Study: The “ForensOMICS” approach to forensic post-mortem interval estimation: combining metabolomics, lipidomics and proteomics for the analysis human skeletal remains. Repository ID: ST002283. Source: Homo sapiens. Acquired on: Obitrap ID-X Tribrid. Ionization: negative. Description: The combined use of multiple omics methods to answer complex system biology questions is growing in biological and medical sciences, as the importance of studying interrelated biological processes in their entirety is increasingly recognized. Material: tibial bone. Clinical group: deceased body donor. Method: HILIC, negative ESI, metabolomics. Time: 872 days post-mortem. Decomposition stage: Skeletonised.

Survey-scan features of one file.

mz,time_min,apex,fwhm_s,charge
789.405,2.91,9.8e4,6,-
679.466,2.91,7.7e4,7,-
871.754,2.91,7.5e4,3,-
479.159,2.91,6.0e4,9,-
473.156,2.91,5.6e4,6,-
1031.671,2.91,5.2e4,3,-
615.423,2.91,4.8e4,4,-
646.425,2.91,1.8e5,8,-
653.469,2.91,1.8e5,7,-
591.282,2.91,1.5e5,13,-
615.166,2.91,1.2e5,6,-
553.197,2.91,9.6e4,5,-
701.456,2.91,9.3e4,13,-
703.474,2.91,8.3e4,5,-
591.630,2.91,7.9e4,8,-
589.490,2.91,7.6e4,5,-
491.318,2.91,5.7e4,4,-
647.452,2.92,3.0e5,6,1
605.477,2.92,2.5e5,14,-
429.177,2.92,1.5e5,8,-
624.509,2.92,1.1e5,7,-
395.227,2.92,9.4e4,7,-
468.180,2.92,8.0e4,10,-
382.339,2.92,7.6e4,6,-
679.513,2.92,7.3e4,15,-
783.429,2.92,7.3e4,6,-
596.560,2.92,7.1e4,6,-
676.513,2.92,6.7e4,8,-
509.328,2.93,3.0e5,6,1
479.372,2.93,2.4e5,17,1
506.420,2.93,2.4e5,6,-
555.440,2.93,2.3e5,13,1
1181.908,2.93,2.2e5,14,1
895.696,2.93,2.1e5,8,1
379.177,2.93,2.0e5,9,-
685.560,2.93,1.8e5,9,1
479.318,2.93,1.7e5,5,-
584.430,2.93,1.6e5,8,1
634.503,2.93,1.5e5,9,-
730.542,2.93,1.4e5,6,-
588.461,2.93,1.4e5,8,-
637.522,2.93,1.3e5,6,-
963.684,2.93,1.1e5,5,-
485.209,2.93,1.1e5,6,-
452.344,2.93,1.1e5,12,-
889.715,2.93,1.0e5,7,-
665.428,2.93,9.2e4,7,-
409.178,2.93,8.7e4,5,-
449.160,2.93,8.5e4,9,-
684.486,2.93,8.0e4,6,-
523.398,2.93,5.7e4,7,-
423.230,2.93,5.0e4,5,-
607.417,2.94,3.3e5,9,1
561.487,2.94,1.1e5,4,-
675.404,2.94,1.0e5,4,-
580.385,2.94,9.5e4,9,-
622.471,2.94,8.4e4,9,-
685.460,2.94,5.8e4,5,-
690.492,2.94,5.5e4,6,-
709.424,2.94,4.9e4,3,-
523.434,2.95,2.0e5,7,1
379.224,2.95,1.7e5,5,-
559.741,2.95,1.6e5,4,-
869.682,2.95,1.5e5,13,1
877.765,2.95,1.4e5,7,1
641.438,2.95,1.3e5,6,1
397.330,2.95,8.3e4,5,-
590.280,2.96,3.0e5,11,-
400.320,2.96,2.3e5,5,-
545.419,2.96,1.6e5,17,-
397.087,2.96,1.5e5,12,-
626.497,2.96,1.5e5,6,-
581.460,2.96,1.5e5,6,-
393.336,2.96,1.4e5,6,-
494.391,2.96,1.4e5,9,-
520.406,2.96,1.3e5,13,-
513.413,2.96,1.3e5,18,-
683.448,2.96,1.3e5,12,1
1106.885,2.96,1.3e5,9,1
901.674,2.96,1.2e5,13,-
439.378,2.96,1.1e5,5,-
1173.914,2.96,1.1e5,6,-
536.431,2.96,1.1e5,6,-
507.422,2.96,1.1e5,3,-
693.545,2.96,1.1e5,4,-
751.570,2.96,1.0e5,15,-
466.389,2.96,9.5e4,6,-
662.502,2.96,9.3e4,10,-
723.517,2.96,9.1e4,4,-
646.503,2.96,7.8e4,7,-
525.377,2.96,7.8e4,6,-
647.426,2.96,7.0e4,4,-
851.658,2.96,6.8e4,6,-
746.448,2.96,6.6e4,7,-
602.440,2.97,3.3e5,6,1
577.445,2.97,2.9e5,6,-
446.326,2.97,2.5e5,6,1
441.357,2.97,2.4e5,14,-
702.423,2.97,2.4e5,15,-
1153.879,2.97,1.4e5,6,1
907.718,2.97,9.7e4,23,-
469.364,2.97,9.0e4,6,-
375.253,2.97,7.6e4,7,-
888.699,2.97,6.1e4,9,-
525.413,2.97,6.0e4,6,-
600.426,2.97,5.8e4,5,-
659.485,2.98,2.8e5,42,-
922.707,2.98,1.4e5,6,-
410.370,2.98,1.3e5,5,-
353.268,2.98,1.1e5,4,-
604.455,2.98,9.6e4,5,-
517.388,2.98,9.0e4,11,-
1134.909,2.98,8.5e4,6,-
885.678,2.98,7.0e4,3,-
564.462,2.98,6.1e4,5,-
1197.908,2.98,6.0e4,5,-
409.367,2.99,2.8e5,5,-
400.146,2.99,1.8e5,10,-
450.393,2.99,1.2e5,7,-
387.095,2.99,1.1e5,9,-
716.508,2.99,6.4e4,3,-
505.387,2.99,6.2e4,5,-
578.483,3.00,1.5e5,9,-
688.513,3.00,1.2e5,6,-
578.447,3.00,1.1e5,10,-
677.496,3.00,7.6e4,8,-
620.559,3.00,6.0e4,5,-
562.655,3.00,5.4e4,5,-
702.456,3.00,5.4e4,5,-
750.495,3.01,2.1e5,8,1
660.487,3.01,1.6e5,9,-
548.466,3.01,1.4e5,5,-
1105.881,3.01,1.3e5,8,-
449.361,3.01,9.8e4,3,-
408.355,3.01,5.7e4,3,-
404.289,3.01,5.3e4,4,-
898.721,3.02,2.1e5,7,-
598.510,3.02,1.4e5,8,-
467.335,3.02,1.3e5,5,-
561.663,3.02,1.3e5,10,-
920.715,3.02,1.1e5,8,-
379.216,3.02,9.0e4,3,-
614.447,3.02,8.7e4,19,-
638.502,3.02,8.1e4,5,-
509.418,3.02,7.3e4,4,-
407.188,3.03,1.9e5,4,-
558.415,3.03,1.9e5,6,-
595.548,3.03,1.8e5,10,-
587.415,3.03,1.7e5,2,-
569.264,3.03,1.4e5,7,-
730.437,3.03,1.4e5,4,1
663.416,3.03,1.2e5,7,-
561.450,3.03,1.1e5,6,-
408.191,3.03,9.3e4,3,-
428.336,3.03,9.1e4,6,-
480.440,3.03,8.7e4,3,-
637.448,3.03,8.3e4,3,-
588.410,3.03,7.8e4,3,-
596.561,3.03,7.5e4,7,-
1037.818,3.03,7.3e4,4,-
381.212,3.03,6.9e4,4,-
805.619,3.03,5.1e4,3,-
374.281,3.04,3.1e5,4,1
575.406,3.04,3.0e5,5,1
481.329,3.04,2.5e5,9,1
520.435,3.04,2.0e5,6,1
451.352,3.04,1.7e5,6,-
574.481,3.04,1.3e5,3,-
644.463,3.04,1.3e5,3,-
439.282,3.04,9.4e4,9,-
406.250,3.04,8.4e4,6,-
557.396,3.04,8.1e4,2,-
703.439,3.04,7.4e4,24,-
411.268,3.04,7.3e4,7,-
360.266,3.04,7.3e4,2,-
618.438,3.04,5.6e4,6,-
527.430,3.04,5.0e4,6,-
849.643,3.04,4.8e4,4,-
648.369,3.05,1.2e5,19,-
670.451,3.05,9.1e4,6,1
625.421,3.05,8.6e4,7,-
685.497,3.05,8.4e4,13,-
623.405,3.05,7.0e4,8,-
391.260,3.05,6.8e4,3,-
468.342,3.05,6.6e4,8,-
438.287,3.05,6.4e4,11,-
686.499,3.05,6.3e4,18,-
617.437,3.05,6.1e4,6,-
621.500,3.05,5.8e4,4,-
610.430,3.05,5.3e4,14,-
600.439,3.05,5.4e4,3,-
370.243,3.06,9.3e4,10,-
469.388,3.06,4.8e4,3,-
441.323,3.06,4.7e4,3,-
510.389,3.06,4.7e4,6,-
650.423,3.07,1.7e5,7,-
689.431,3.07,1.5e5,13,-
509.350,3.07,8.6e4,18,-
643.432,3.07,7.5e4,8,-
801.378,3.07,4.6e4,7,-
